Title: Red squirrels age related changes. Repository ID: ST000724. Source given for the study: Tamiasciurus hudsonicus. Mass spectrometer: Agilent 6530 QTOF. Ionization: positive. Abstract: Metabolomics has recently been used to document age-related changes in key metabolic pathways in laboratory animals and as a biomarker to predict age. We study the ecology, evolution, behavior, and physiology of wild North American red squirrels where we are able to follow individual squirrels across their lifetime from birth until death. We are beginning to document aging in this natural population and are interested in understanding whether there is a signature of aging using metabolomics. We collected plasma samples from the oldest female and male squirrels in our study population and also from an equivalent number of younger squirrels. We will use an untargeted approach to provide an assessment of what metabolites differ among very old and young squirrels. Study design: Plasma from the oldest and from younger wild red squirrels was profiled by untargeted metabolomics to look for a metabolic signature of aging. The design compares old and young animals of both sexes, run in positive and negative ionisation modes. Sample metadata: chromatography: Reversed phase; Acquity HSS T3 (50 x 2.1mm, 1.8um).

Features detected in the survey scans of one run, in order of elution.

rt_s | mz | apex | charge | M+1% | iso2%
508 | 157.084 | 3.1e3 | - | - | -
509 | 482.764 | 1.4e4 | 2 | 52 | -
509 | 509.211 | 3.3e3 | 2 | 53 | -
509 | 332.218 | 3.1e3 | - | - | -
510 | 217.991 | 7.7e3 | 1 | 19 | -
510 | 249.010 | 6.1e3 | 1 | 18 | -
510 | 283.028 | 3.2e3 | - | - | -
510 | 225.035 | 3.1e3 | 1 | 15 | -
511 | 202.018 | 1.4e4 | - | - | -
511 | 160.992 | 4.6e3 | - | - | -
511 | 324.054 | 3.1e3 | 1 | 19 | -
514 | 430.492 | 3.7e3 | - | - | -
515 | 128.026 | 3.0e3 | - | - | -
515 | 430.744 | 3.7e3 | 2 | 36 | -
516 | 130.065 | 9.0e3 | - | - | -
516 | 395.218 | 3.7e3 | 2 | 48 | -
517 | 198.053 | 2.0e4 | 1 | 13 | -
517 | 318.181 | 3.6e3 | 1 | 26 | -
517 | 673.323 | 3.5e3 | 2 | 75 | -
518 | 544.195 | 1.2e4 | 1 | 35 | 9
519 | 203.079 | 4.8e3 | - | - | -
519 | 213.566 | 3.5e3 | - | - | -
519 | 480.214 | 8.7e3 | 1 | 34 | 11
519 | 386.636 | 8.4e3 | 1 | 16 | -
519 | 737.256 | 4.7e3 | 1 | 48 | 31
520 | 366.126 | 1.7e4 | 2 | 42 | -
520 | 271.080 | 8.6e3 | 1 | 15 | -
520 | 385.106 | 8.4e3 | 1 | 21 | -
520 | 675.278 | 3.3e3 | 1 | 50 | -
520 | 265.123 | 2.0e4 | 1 | 22 | -
520 | 539.193 | 2.0e4 | 2 | 70 | -
520 | 299.165 | 1.1e4 | 1 | 22 | -
520 | 301.145 | 7.4e3 | - | - | -
520 | 297.149 | 6.5e3 | 1 | 23 | -
520 | 347.151 | 6.5e3 | 1 | 22 | -
520 | 885.333 | 5.2e3 | 2 | 110 | -
520 | 747.209 | 4.3e3 | 1 | 54 | -
520 | 237.127 | 3.9e3 | 1 | 20 | -
520 | 221.133 | 3.8e3 | - | - | -
521 | 503.270 | 5.7e3 | 1 | 20 | -
521 | 632.334 | 4.7e3 | 2 | 63 | -
521 | 387.136 | 4.7e3 | 2 | 26 | -
521 | 447.076 | 3.2e3 | - | - | -
521 | 212.084 | 4.4e3 | - | - | -
521 | 983.552 | 3.4e3 | 1 | 47 | -
522 | 182.565 | 2.0e4 | 2 | 23 | -
522 | 234.079 | 8.6e3 | 2 | 30 | -
523 | 427.091 | 8.2e3 | 1 | 20 | 38
523 | 431.103 | 4.8e3 | - | - | -
523 | 773.231 | 4.7e3 | 1 | 56 | 42
523 | 304.211 | 3.2e3 | - | - | -
524 | 454.592 | 2.3e4 | 3 | 77 | -
525 | 613.114 | 6.6e3 | 1 | 35 | 19
527 | 451.216 | 6.1e3 | 1 | 22 | -
529 | 344.711 | 4.3e3 | 2 | 41 | -
531 | 703.037 | 7.9e3 | 3 | 108 | -
531 | 528.281 | 7.4e3 | - | - | -
531 | 527.530 | 2.3e4 | 2 | 71 | -
532 | 437.237 | 2.2e4 | - | - | -
532 | 432.282 | 8.0e3 | 1 | 22 | 5
532 | 415.256 | 7.2e3 | 1 | 17 | -
532 | 438.247 | 4.5e3 | - | - | -
533 | 403.256 | 3.7e3 | 1 | 22 | -
534 | 413.277 | 1.0e4 | 1 | 27 | -
534 | 241.105 | 4.1e3 | - | - | -
535 | 690.832 | 5.9e3 | 2 | 46 | -
535 | 690.579 | 4.3e3 | 2 | 98 | -
535 | 400.170 | 4.3e3 | - | - | -
535 | 553.063 | 3.3e3 | - | - | -
535 | 552.866 | 3.1e3 | - | - | -
535 | 690.826 | 5.3e3 | - | - | -
537 | 354.841 | 3.8e3 | 3 | 59 | -
541 | 590.031 | 1.6e4 | 2 | 36 | -
541 | 589.781 | 1.1e4 | 2 | 87 | -
541 | 786.040 | 4.6e3 | 3 | 125 | -
543 | 506.759 | 3.3e3 | 2 | 77 | -
544 | 517.749 | 3.3e3 | 2 | 65 | -
545 | 719.304 | 1.2e4 | 1 | 40 | 12
545 | 241.158 | 7.7e3 | 1 | 21 | -
545 | 205.569 | 3.7e3 | - | - | -
545 | 366.192 | 2.3e4 | 1 | 21 | 6
545 | 285.149 | 1.6e4 | 1 | 23 | -
545 | 235.088 | 7.9e3 | - | - | -
545 | 349.166 | 4.5e3 | 1 | 30 | 11
546 | 455.235 | 7.9e3 | 2 | 58 | -
548 | 456.589 | 6.2e3 | 3 | 81 | -
551 | 622.337 | 6.4e3 | 3 | 105 | -
551 | 632.302 | 4.6e3 | 2 | 67 | -
551 | 467.006 | 1.5e4 | 2 | 66 | -
551 | 467.255 | 1.5e4 | 2 | 28 | -
551 | 369.858 | 6.9e3 | 3 | 63 | -
552 | 126.978 | 4.3e3 | - | - | -
553 | 411.719 | 1.4e4 | 2 | 57 | -
555 | 675.817 | 7.1e3 | 2 | 70 | -
555 | 507.237 | 3.6e3 | 3 | 89 | -
559 | 643.331 | 9.3e3 | 2 | 72 | -
559 | 525.551 | 1.3e4 | 3 | 88 | -
559 | 394.666 | 6.6e3 | - | - | -
559 | 765.376 | 4.7e3 | 1 | 41 | -
559 | 530.539 | 3.8e3 | - | - | -
559 | 287.137 | 3.7e3 | - | - | -
559 | 787.824 | 3.6e3 | 2 | 91 | -
559 | 790.830 | 3.1e3 | 2 | 78 | -
560 | 512.902 | 2.3e4 | 3 | 82 | -
560 | 743.394 | 2.0e4 | 1 | 37 | 10
560 | 372.201 | 1.5e4 | 2 | 45 | -
560 | 530.872 | 6.6e3 | 3 | 64 | -
560 | 394.415 | 6.3e3 | 2 | 46 | -
560 | 391.173 | 4.1e3 | 2 | 43 | -
564 | 689.335 | 6.0e3 | 1 | 39 | 16
565 | 475.797 | 3.9e3 | - | - | -
565 | 712.403 | 8.8e3 | 2 | 71 | -
566 | 483.924 | 5.8e3 | 3 | 74 | -
570 | 495.242 | 4.4e3 | 1 | 27 | -
570 | 462.837 | 3.3e3 | - | - | -
570 | 578.545 | 1.3e4 | 2 | 36 | -
570 | 578.295 | 1.0e4 | 2 | 85 | -
571 | 481.760 | 7.0e3 | - | - | -
571 | 463.038 | 3.8e3 | - | - | -
571 | 221.080 | 8.3e3 | - | - | -
571 | 181.086 | 6.4e3 | - | - | -
574 | 167.103 | 3.8e3 | - | - | -
575 | 481.261 | 1.7e4 | 1 | 21 | 6
575 | 476.308 | 5.5e3 | 1 | 24 | -
575 | 459.281 | 4.6e3 | 1 | 22 | -
576 | 372.160 | 1.3e4 | 1 | 25 | 34
578 | 308.052 | 5.9e3 | - | - | -
578 | 489.223 | 3.3e3 | 3 | 85 | -
578 | 501.871 | 4.4e3 | 3 | 88 | -
578 | 744.321 | 3.8e3 | 2 | 74 | -
579 | 496.551 | 4.8e3 | 3 | 86 | -
579 | 763.215 | 5.4e3 | - | - | -
579 | 763.547 | 3.4e3 | - | - | -
580 | 126.978 | 4.8e3 | - | - | -
580 | 763.047 | 3.3e3 | 3 | 138 | -
581 | 450.241 | 3.3e3 | 3 | 88 | -
582 | 404.241 | 3.8e3 | - | - | -
583 | 404.238 | 3.6e3 | - | - | -
584 | 460.735 | 9.6e3 | 2 | 47 | -
584 | 444.282 | 5.8e3 | 1 | 35 | -
585 | 204.105 | 4.0e3 | - | - | -
586 | 873.877 | 4.2e3 | 2 | 100 | -
586 | 582.920 | 3.8e3 | 3 | 78 | -
592 | 352.210 | 6.1e3 | 3 | 61 | -
593 | 519.019 | 8.6e3 | 2 | 36 | -
593 | 518.768 | 8.5e3 | 2 | 74 | -
593 | 352.543 | 3.2e3 | 3 | 48 | -
593 | 662.295 | 3.4e3 | 2 | 83 | -
593 | 691.356 | 3.4e3 | 3 | 121 | -
596 | 242.131 | 3.2e3 | 1 | 27 | 30
596 | 498.724 | 1.0e4 | 2 | 50 | -
597 | 513.777 | 9.3e3 | 2 | 74 | -
597 | 554.283 | 8.8e3 | 2 | 61 | -
598 | 514.027 | 1.0e4 | 2 | 36 | -
598 | 471.738 | 1.4e4 | 2 | 50 | -
598 | 684.700 | 3.3e3 | 3 | 114 | -
599 | 567.776 | 6.6e3 | 2 | 43 | -
599 | 567.525 | 5.7e3 | 2 | 91 | -
599 | 286.202 | 1.3e4 | 1 | 18 | -
603 | 211.131 | 9.7e3 | 1 | 16 | -
603 | 651.004 | 6.6e3 | 3 | 118 | -
603 | 510.768 | 5.4e3 | 2 | 47 | -
605 | 199.129 | 7.1e3 | - | - | -
605 | 808.832 | 4.9e3 | 2 | 85 | -
606 | 721.985 | 3.5e3 | 3 | 87 | -
607 | 239.092 | 2.0e4 | 1 | 13 | 4
607 | 279.085 | 1.7e4 | 1 | 16 | -
607 | 760.391 | 5.1e3 | 1 | 40 | -
608 | 363.175 | 5.5e3 | 2 | 25 | -
609 | 362.675 | 1.1e4 | 2 | 40 | -
609 | 313.157 | 1.0e4 | 2 | 23 | -
609 | 488.321 | 8.5e3 | 1 | 28 | 6
609 | 244.664 | 8.0e3 | 2 | 32 | -
609 | 313.407 | 6.7e3 | - | - | -
609 | 422.193 | 6.1e3 | - | - | -
609 | 628.311 | 5.6e3 | 2 | 62 | -
609 | 288.205 | 5.3e3 | 1 | 17 | -
609 | 625.303 | 5.2e3 | 2 | 66 | -
609 | 628.809 | 3.7e3 | 2 | 58 | -
609 | 417.205 | 1.9e4 | 3 | 68 | -
609 | 422.529 | 8.8e3 | 3 | 64 | -
609 | 412.543 | 7.0e3 | 3 | 69 | -
609 | 353.670 | 5.4e3 | 2 | 45 | -
609 | 632.786 | 3.4e3 | 2 | 125 | -
609 | 401.288 | 3.0e3 | - | - | -
609 | 399.552 | 3.0e3 | 3 | 39 | -
610 | 462.734 | 4.0e3 | 2 | 62 | -
611 | 199.096 | 3.7e3 | - | - | -
612 | 743.341 | 3.6e3 | 3 | 118 | -
612 | 213.110 | 3.0e3 | - | - | -
613 | 525.289 | 9.4e3 | 1 | 25 | 9
613 | 520.332 | 4.0e3 | 1 | 24 | -
613 | 503.308 | 3.3e3 | - | - | -
615 | 107.071 | 8.4e3 | - | - | -
615 | 89.061 | 4.3e3 | - | - | -
615 | 486.744 | 5.7e3 | - | - | -
615 | 486.493 | 4.7e3 | 2 | 80 | -
617 | 563.330 | 5.9e3 | 2 | 59 | -
617 | 678.083 | 3.3e3 | 1 | 13 | -
618 | 116.029 | 3.0e3 | - | - | -
